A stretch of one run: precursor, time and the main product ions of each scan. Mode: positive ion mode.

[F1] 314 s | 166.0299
- peak 84.928 / 30
- peak 86.035 / 13
- peak 99.060 / 10
- peak 102.931 / 10
- peak 120.038 / 100
- peak 121.043 / 21
- peak 123.050 / 26
- peak 124.041 / 14
- peak 125.946 / 25
- peak 132.008 / 15
- peak 139.072 / 10
- peak 147.040 / 12
- peak 149.857 / 11
- peak 166.029 / 19

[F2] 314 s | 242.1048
- peak 84.054 / 14
- peak 86.066 / 6
- peak 98.026 / 6
- peak 112.037 / 5
- peak 113.069 / 9
- peak 120.034 / 4
- peak 141.054 / 11
- peak 152.092 / 7
- peak 197.097 / 15
- peak 198.103 / 6
- peak 225.083 / 61
- peak 226.086 / 5
- peak 238.795 / 5
- peak 242.104 / 100

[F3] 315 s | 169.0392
- peak 81.042 / 11
- peak 84.927 / 5
- peak 98.026 / 11
- peak 113.065 / 6
- peak 141.056 / 26
- peak 152.998 / 9
- peak 156.987 / 13
- peak 166.014 / 17
- peak 169.040 / 100

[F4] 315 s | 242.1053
- peak 108.006 / 6
- peak 113.066 / 16
- peak 120.035 / 6
- peak 128.064 / 7
- peak 141.051 / 6
- peak 155.982 / 8
- peak 182.955 / 5
- peak 186.061 / 6
- peak 186.135 / 8
- peak 197.064 / 6
- peak 197.104 / 11
- peak 224.003 / 6
- peak 225.083 / 57
- peak 242.105 / 100

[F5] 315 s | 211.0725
- peak 86.066 / 16
- peak 87.072 / 2
- peak 98.025 / 10
- peak 99.029 / 2
- peak 107.052 / 2
- peak 114.052 / 7
- peak 125.029 / 2
- peak 138.077 / 3
- peak 140.098 / 2
- peak 143.934 / 2
- peak 154.017 / 3
- peak 154.050 / 2
- peak 183.088 / 7
- peak 211.073 / 100

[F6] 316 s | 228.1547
- peak 86.066 / 11
- peak 88.046 / 5
- peak 116.914 / 5
- peak 144.932 / 5
- peak 154.111 / 5
- peak 181.036 / 37
- peak 182.013 / 5
- peak 188.059 / 4
- peak 199.115 / 6
- peak 203.982 / 5
- peak 207.026 / 4
- peak 211.041 / 4
- peak 222.062 / 5
- peak 228.155 / 100

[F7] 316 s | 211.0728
- peak 86.066 / 24
- peak 96.007 / 2
- peak 98.026 / 11
- peak 98.972 / 2
- peak 114.052 / 2
- peak 130.040 / 2
- peak 154.024 / 3
- peak 155.032 / 3
- peak 167.063 / 3
- peak 183.086 / 9
- peak 189.023 / 2
- peak 194.051 / 3
- peak 200.941 / 2
- peak 211.073 / 100

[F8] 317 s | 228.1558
- peak 86.067 / 8
- peak 97.033 / 6
- peak 125.027 / 10
- peak 162.014 / 5
- peak 169.884 / 5
- peak 173.956 / 5
- peak 180.018 / 8
- peak 181.036 / 32
- peak 182.039 / 9
- peak 183.090 / 9
- peak 184.914 / 6
- peak 187.872 / 7
- peak 210.020 / 6
- peak 228.158 / 100

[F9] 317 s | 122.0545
- peak 80.021 / 6
- peak 103.018 / 9
- peak 105.032 / 100
- peak 105.090 / 7
- peak 108.030 / 7
- peak 122.054 / 18

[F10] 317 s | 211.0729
- peak 86.067 / 15
- peak 98.026 / 11
- peak 114.052 / 5
- peak 123.024 / 2
- peak 138.047 / 2
- peak 138.079 / 2
- peak 154.022 / 7
- peak 167.097 / 4
- peak 177.036 / 2
- peak 178.049 / 2
- peak 183.085 / 5
- peak 184.090 / 2
- peak 194.046 / 3
- peak 211.072 / 100

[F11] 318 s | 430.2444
- peak 97.068 / 2
- peak 311.190 / 71
- peak 312.196 / 12
- peak 430.245 / 100

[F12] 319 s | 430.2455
- peak 311.190 / 100
- peak 312.196 / 15
- peak 430.247 / 86

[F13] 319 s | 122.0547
- peak 79.027 / 15
- peak 103.020 / 6
- peak 104.021 / 6
- peak 105.035 / 100
- peak 122.052 / 12

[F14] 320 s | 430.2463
- peak 81.001 / 4
- peak 125.057 / 3
- peak 145.030 / 4
- peak 177.032 / 3
- peak 188.886 / 3
- peak 255.997 / 4
- peak 277.003 / 4
- peak 311.191 / 100
- peak 312.189 / 15
- peak 365.842 / 3
- peak 377.020 / 3
- peak 382.945 / 5
- peak 430.246 / 98

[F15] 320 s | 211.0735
- peak 83.020 / 2
- peak 86.066 / 16
- peak 98.018 / 1
- peak 98.037 / 1
- peak 114.033 / 3
- peak 122.042 / 2
- peak 127.041 / 2
- peak 136.016 / 1
- peak 138.084 / 4
- peak 154.021 / 3
- peak 155.099 / 4
- peak 183.088 / 5
- peak 189.023 / 2
- peak 211.073 / 100

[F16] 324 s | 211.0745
- peak 86.067 / 14
- peak 98.028 / 9
- peak 100.064 / 1
- peak 114.051 / 2
- peak 127.055 / 1
- peak 138.086 / 2
- peak 140.093 / 2
- peak 153.012 / 1
- peak 154.023 / 5
- peak 171.059 / 1
- peak 183.089 / 9
- peak 184.096 / 3
- peak 185.104 / 1
- peak 211.075 / 100

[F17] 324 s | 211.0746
- peak 86.067 / 7
- peak 98.026 / 11
- peak 114.052 / 3
- peak 115.055 / 2
- peak 138.078 / 1
- peak 152.024 / 1
- peak 153.015 / 2
- peak 154.022 / 5
- peak 155.104 / 3
- peak 168.077 / 1
- peak 177.013 / 1
- peak 183.092 / 3
- peak 195.027 / 4
- peak 211.075 / 100

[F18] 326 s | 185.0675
- peak 86.066 / 14
- peak 97.960 / 12
- peak 111.993 / 12
- peak 136.046 / 22
- peak 138.047 / 12
- peak 142.032 / 12
- peak 143.015 / 12
- peak 159.055 / 13
- peak 161.018 / 14
- peak 161.914 / 20
- peak 163.064 / 14
- peak 170.021 / 25
- peak 181.890 / 16
- peak 185.065 / 100

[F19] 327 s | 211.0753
- peak 86.069 / 14
- peak 98.027 / 9
- peak 110.025 / 1
- peak 114.052 / 3
- peak 127.032 / 2
- peak 138.083 / 5
- peak 141.063 / 2
- peak 154.025 / 15
- peak 155.103 / 2
- peak 183.093 / 3
- peak 185.118 / 2
- peak 187.050 / 2
- peak 196.057 / 2
- peak 211.075 / 100

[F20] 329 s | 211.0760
- peak 86.066 / 12
- peak 97.033 / 1
- peak 98.027 / 5
- peak 114.055 / 4
- peak 115.055 / 1
- peak 122.057 / 1
- peak 127.045 / 2
- peak 138.081 / 6
- peak 154.022 / 8
- peak 155.027 / 1
- peak 155.102 / 2
- peak 178.955 / 1
- peak 183.090 / 4
- peak 211.076 / 100

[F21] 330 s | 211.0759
- peak 86.067 / 15
- peak 86.113 / 1
- peak 98.027 / 4
- peak 107.050 / 1
- peak 114.052 / 5
- peak 127.040 / 2
- peak 138.081 / 3
- peak 153.014 / 1
- peak 154.019 / 3
- peak 183.088 / 4
- peak 183.115 / 2
- peak 185.009 / 2
- peak 189.030 / 1
- peak 211.076 / 100

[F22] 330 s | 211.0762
- peak 86.068 / 10
- peak 98.027 / 6
- peak 105.003 / 1
- peak 114.053 / 3
- peak 138.084 / 1
- peak 140.097 / 1
- peak 154.020 / 2
- peak 154.043 / 1
- peak 155.029 / 1
- peak 166.967 / 1
- peak 183.087 / 5
- peak 187.059 / 1
- peak 194.049 / 1
- peak 211.076 / 100

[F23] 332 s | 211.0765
- peak 86.068 / 13
- peak 98.028 / 5
- peak 114.052 / 1
- peak 127.042 / 1
- peak 134.953 / 1
- peak 138.080 / 3
- peak 152.018 / 1
- peak 154.022 / 3
- peak 155.108 / 1
- peak 166.964 / 1
- peak 183.093 / 5
- peak 184.094 / 1
- peak 209.045 / 1
- peak 211.077 / 100

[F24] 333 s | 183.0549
- peak 86.070 / 23
- peak 101.920 / 17
- peak 116.933 / 18
- peak 119.926 / 21
- peak 127.071 / 15
- peak 136.034 / 30
- peak 140.911 / 15
- peak 143.913 / 17
- peak 143.950 / 19
- peak 155.073 / 15
- peak 157.072 / 26
- peak 164.018 / 68
- peak 165.049 / 16
- peak 183.052 / 100

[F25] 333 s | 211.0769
- peak 86.069 / 11
- peak 87.070 / 2
- peak 98.026 / 4
- peak 114.053 / 4
- peak 126.998 / 2
- peak 138.082 / 8
- peak 151.014 / 2
- peak 154.024 / 6
- peak 155.101 / 3
- peak 175.046 / 2
- peak 182.236 / 1
- peak 183.092 / 11
- peak 198.052 / 2
- peak 211.077 / 100

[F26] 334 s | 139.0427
- peak 81.008 / 5
- peak 94.029 / 7
- peak 108.033 / 3
- peak 109.039 / 13
- peak 110.044 / 3
- peak 112.042 / 4
- peak 121.039 / 28
- peak 123.106 / 3
- peak 135.948 / 5
- peak 139.042 / 100

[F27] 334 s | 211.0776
- peak 86.068 / 24
- peak 98.027 / 8
- peak 99.032 / 2
- peak 114.055 / 2
- peak 138.085 / 3
- peak 139.090 / 1
- peak 140.096 / 1
- peak 148.962 / 2
- peak 154.028 / 4
- peak 183.095 / 3
- peak 183.112 / 2
- peak 185.071 / 1
- peak 192.001 / 2
- peak 211.078 / 100

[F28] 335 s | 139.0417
- peak 80.024 / 6
- peak 96.038 / 7
- peak 107.025 / 7
- peak 110.042 / 5
- peak 111.022 / 4
- peak 121.037 / 31
- peak 122.035 / 4
- peak 126.927 / 4
- peak 139.042 / 100

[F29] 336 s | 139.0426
- peak 81.006 / 5
- peak 82.037 / 6
- peak 95.029 / 4
- peak 96.040 / 6
- peak 108.034 / 7
- peak 109.042 / 12
- peak 110.035 / 4
- peak 116.942 / 7
- peak 121.037 / 51
- peak 122.041 / 4
- peak 139.041 / 100

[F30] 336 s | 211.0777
- peak 86.069 / 18
- peak 98.026 / 4
- peak 114.055 / 7
- peak 127.042 / 3
- peak 138.084 / 3
- peak 154.026 / 15
- peak 155.031 / 2
- peak 166.061 / 2
- peak 169.050 / 2
- peak 173.046 / 1
- peak 183.092 / 10
- peak 200.983 / 2
- peak 209.058 / 2
- peak 211.077 / 100

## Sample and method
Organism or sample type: Escherichia coli
MS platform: maXis 4G
Medium: tryptic soy broth
Extract: solid-phase extraction, methanol eluate
Material: culture supernatant
Dataset: AMG Bloom Attack
